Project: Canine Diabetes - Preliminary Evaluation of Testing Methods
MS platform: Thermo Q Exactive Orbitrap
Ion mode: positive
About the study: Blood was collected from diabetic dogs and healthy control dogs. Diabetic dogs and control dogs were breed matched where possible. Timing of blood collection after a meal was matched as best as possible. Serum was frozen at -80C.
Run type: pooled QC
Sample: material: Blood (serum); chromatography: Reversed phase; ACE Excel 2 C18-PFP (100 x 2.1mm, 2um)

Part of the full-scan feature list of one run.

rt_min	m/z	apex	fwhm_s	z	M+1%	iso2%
9.11	173.1169	8.2e5	2	1	9	-
9.12	246.1694	9.8e5	2	1	9	-
9.12	137.0959	7.5e5	2	1	9	-
9.12	181.5726	4.2e5	2	2	19	-
9.12	273.1690	4.1e5	2	1	12	-
9.12	119.0855	4.7e5	2	1	10	-
9.12	232.1537	4.2e5	2	-	-	-
9.12	149.5515	2.5e5	2	-	-	-
9.12	280.0850	2.5e5	2	1	15	-
9.12	169.0454	2.4e5	2	2	22	-
9.12	165.0908	2.2e5	2	-	-	-
9.12	140.5460	2.2e5	2	-	-	-
9.13	191.1063	3.3e5	2	1	14	-
9.13	89.5066	1.3e6	1	-	-	-
9.13	109.5215	3.9e5	26	-	-	-
9.14	329.1563	2.6e5	3	1	20	-
9.14	138.5544	3.7e5	2	-	-	-
9.14	148.0516	3.1e5	2	-	-	-
9.14	89.5067	1.2e6	3	-	-	-
9.15	82.5371	3.6e5	4	-	-	-
9.15	102.0071	2.2e5	4	-	-	-
9.16	265.1037	2.6e5	2	1	13	-
9.16	277.0933	1.2e6	1	1	17	-
9.16	270.1691	3.4e5	3	1	16	-
9.17	237.1015	5.6e5	2	1	20	-
9.17	79.0178	3.2e5	2	-	-	-
9.17	243.1224	2.6e5	2	-	-	-
9.17	185.0586	2.5e5	2	2	20	-
9.18	179.0690	3.5e5	2	2	19	-
9.18	528.2787	2.7e5	2	2	62	-
9.18	167.1064	2.3e5	7	-	-	-
9.18	101.0597	1.5e6	2	-	-	-
9.18	197.1168	8.9e5	2	1	13	-
9.18	503.2156	8.7e5	1	1	20	6
9.18	509.2325	8.4e5	2	1	25	7
9.18	312.1110	7.9e5	2	1	15	-
9.18	328.0832	6.0e5	2	1	16	22
9.18	105.0909	4.3e5	2	-	-	-
9.18	278.1954	4.3e5	2	-	-	-
9.18	317.0899	4.1e5	2	-	-	-
9.18	164.5456	4.0e5	2	2	19	-
9.18	169.0842	3.8e5	3	2	28	-
9.18	327.0749	2.4e5	2	-	-	-
9.18	264.1796	2.3e5	2	-	-	-
9.18	226.0381	2.1e5	2	-	-	-
9.18	242.1380	1.3e6	3	1	11	-
9.18	70.0125	6.3e5	2	-	-	-
9.18	148.5705	5.4e5	2	-	-	-
9.18	79.0178	3.4e5	1	-	-	-
9.18	83.0491	2.5e5	2	-	-	-
9.19	271.0945	2.7e5	3	1	10	-
9.19	155.1062	4.4e5	3	1	12	-
9.20	247.1072	4.8e5	2	1	15	-
9.20	148.0690	2.9e5	3	-	-	-
9.20	230.1381	7.6e5	2	1	11	-
9.20	459.1893	5.6e5	1	1	26	-
9.20	225.1116	3.4e5	4	-	-	-
9.20	465.2065	7.0e5	1	1	24	-
9.20	277.1026	6.4e5	1	1	13	-
9.20	213.1116	6.2e5	2	1	13	-
9.21	139.1116	1.4e6	2	1	10	-
9.21	235.0934	1.3e6	2	1	13	-
9.21	247.0935	6.0e5	5	-	-	-
9.21	202.1433	4.9e5	2	1	12	-
9.21	283.0490	2.3e5	4	-	-	-
9.21	231.1222	7.7e5	2	1	13	-
9.21	175.1325	3.4e5	2	1	12	-
9.21	198.1483	3.0e5	2	1	18	-
9.21	352.1646	2.5e5	2	1	9	-
9.21	227.0581	2.2e5	3	-	-	-
9.21	152.5569	3.5e5	3	-	-	-
9.21	325.0836	3.1e5	3	-	-	-
9.21	141.0713	2.3e5	4	-	-	-
9.22	399.1851	5.7e5	2	-	-	-
9.22	211.0936	3.1e5	2	1	13	-
9.22	255.0573	3.1e5	2	-	-	-
9.22	625.2493	4.1e5	3	1	35	9
9.22	217.0902	2.4e5	2	-	-	-
9.22	97.1011	1.2e6	2	1	7	-
9.22	107.0855	1.1e6	2	1	10	-
9.22	135.0803	1.0e6	2	1	11	-
9.22	443.1620	5.0e5	2	1	21	-
9.22	80.9479	4.8e5	2	-	-	-
9.23	431.1350	1.2e6	2	1	22	15
9.23	430.1271	7.3e5	2	-	-	-
9.23	302.1372	6.2e5	2	2	30	-
9.23	98.9842	3.2e5	30	-	-	-
9.23	210.0814	2.5e5	3	-	-	-
9.24	206.0808	1.8e6	2	1	12	-
9.24	134.5462	1.2e6	4	-	-	-
9.24	143.5516	1.1e6	4	-	-	-
9.24	147.0708	5.9e5	4	-	-	-
9.24	166.5676	4.8e5	4	-	-	-
9.24	274.1022	2.3e5	4	1	8	-
9.24	268.0849	1.1e6	4	-	-	-
9.24	309.1115	3.1e5	4	-	-	-
9.25	82.5371	2.5e5	1	-	-	-
9.25	79.0177	2.2e5	1	-	-	-
9.25	163.5439	2.7e5	2	-	-	-
9.25	235.0934	1.0e6	2	1	13	-
9.25	230.1381	5.1e5	2	1	13	-
9.26	177.0906	2.6e5	2	-	-	-
9.26	90.5066	2.2e5	2	-	-	-
9.26	89.5066	1.0e6	2	-	-	-
9.26	159.5778	8.5e5	2	2	15	-
9.26	82.5371	3.7e5	1	-	-	-
9.26	121.1011	2.6e5	2	-	-	-
9.26	148.0698	5.2e5	2	-	-	-
9.27	82.0221	5.6e5	3	-	-	-
9.27	95.0438	2.4e5	6	-	-	-
9.28	195.1000	2.6e5	4	-	-	-
9.28	155.1063	1.7e6	2	1	9	-
9.28	137.0959	4.6e5	2	1	8	-
9.28	167.5752	4.3e5	2	2	16	-
9.28	147.5638	3.9e5	2	-	-	-
9.28	102.0061	2.8e5	5	-	-	-
9.28	252.0901	2.2e5	2	-	-	-
9.28	279.1196	2.4e5	4	1	15	-
9.28	135.5542	2.3e5	2	-	-	-
9.29	298.1770	2.2e5	2	1	14	-
9.29	275.1011	1.4e6	2	1	11	-
9.30	99.0138	2.4e5	6	-	-	-
9.31	89.5067	1.3e6	4	-	-	-
9.31	199.9871	5.4e5	88	-	-	-
9.31	171.1488	1.8e6	3	1	10	-
9.31	145.0350	6.1e5	46	-	-	-
9.31	223.0935	3.0e5	2	1	12	-
9.32	183.0777	1.4e6	2	1	7	-
9.32	173.0298	2.6e5	26	-	-	-
9.32	90.5067	2.3e5	2	-	-	-
9.32	82.0221	5.7e5	2	-	-	-
9.33	158.9610	5.4e5	45	-	-	-
9.34	157.0857	8.7e5	2	1	9	-
9.34	179.1063	4.3e5	2	1	13	-
9.34	246.1694	2.1e5	3	-	-	-
9.34	237.1091	1.5e6	2	1	12	-
9.34	168.0672	1.1e6	2	2	16	-
9.34	197.1167	9.5e5	2	1	13	-
9.34	170.5748	4.7e5	2	2	17	-
9.34	260.1850	3.9e5	2	1	16	-
9.34	167.5752	2.2e5	3	-	-	-
9.34	73.0648	2.2e5	4	-	-	-
9.35	101.0599	1.3e6	3	-	-	-
9.35	208.1539	8.6e5	3	1	10	-
9.35	131.1065	5.4e5	7	1	8	19
9.35	82.5371	3.9e5	5	-	-	-
9.35	170.0464	2.7e5	2	2	21	-
9.35	156.0672	2.6e5	3	-	-	-
9.36	185.0230	3.6e5	45	-	-	-
9.36	89.5067	1.3e6	3	-	-	-
9.37	143.9966	3.9e5	25	-	-	-
9.37	206.0807	2.2e5	2	-	-	-
9.38	70.0125	9.4e5	46	-	-	-
9.38	82.5371	3.7e5	7	-	-	-
9.38	278.2107	2.4e5	2	1	24	-
9.39	79.0178	2.7e5	4	-	-	-
9.39	89.5067	1.3e6	1	-	-	-
9.39	102.0608	3.0e5	23	-	-	-
9.39	83.5168	2.2e5	1	-	-	-
9.40	109.0416	2.4e5	25	-	-	-
9.40	251.1611	2.2e5	2	1	17	-
9.41	102.0065	3.3e5	10	-	-	-
9.41	243.1562	3.2e5	2	-	-	-
9.41	171.9926	4.5e5	89	-	-	-
9.41	109.1012	1.6e6	2	1	9	-
9.41	173.1169	9.6e5	2	1	9	-
9.41	137.0959	5.6e5	2	1	9	-
9.41	167.5752	3.7e5	2	2	18	-
9.41	79.0178	2.5e5	1	-	-	-
9.42	147.5638	2.6e5	2	-	-	-
9.43	82.0221	6.2e5	6	-	-	-
9.43	168.0158	2.9e5	46	-	-	-
9.43	89.5067	1.3e6	2	-	-	-
9.43	104.0301	1.6e6	26	-	-	-
9.43	139.0177	7.7e5	89	-	-	-
9.43	111.5367	4.8e5	89	-	-	-
9.43	97.9913	4.8e5	88	-	-	-
9.43	267.1197	2.3e5	3	-	-	-
9.45	91.0274	1.2e6	88	-	-	-
9.45	223.1322	4.0e5	4	-	-	-
9.45	245.1142	2.6e5	4	1	18	-
9.45	198.1485	2.8e5	2	1	11	-
9.45	103.0365	2.3e5	22	-	-	-
9.45	216.1590	4.0e5	2	1	13	-
9.45	91.0242	2.4e5	46	-	-	-
9.46	79.0178	2.6e5	3	-	-	-
9.46	103.0314	4.2e5	26	-	-	-
9.46	345.2264	4.0e5	2	1	23	-
9.47	82.5371	3.6e5	1	-	-	-
9.47	100.0289	2.2e5	25	-	-	-
9.47	95.0438	2.9e5	5	-	-	-
9.48	83.5169	2.3e5	2	-	-	-
9.48	239.1252	2.6e5	5	1	11	-
9.49	95.0438	2.6e5	9	-	-	-
9.49	90.5067	2.4e5	2	-	-	-
9.49	173.1169	3.0e5	2	1	11	-
9.50	327.2157	2.7e5	3	-	-	-
9.50	405.2011	1.2e6	2	1	25	4
9.51	208.0389	4.1e5	131	-	-	-
9.51	89.5067	1.3e6	1	-	-	-
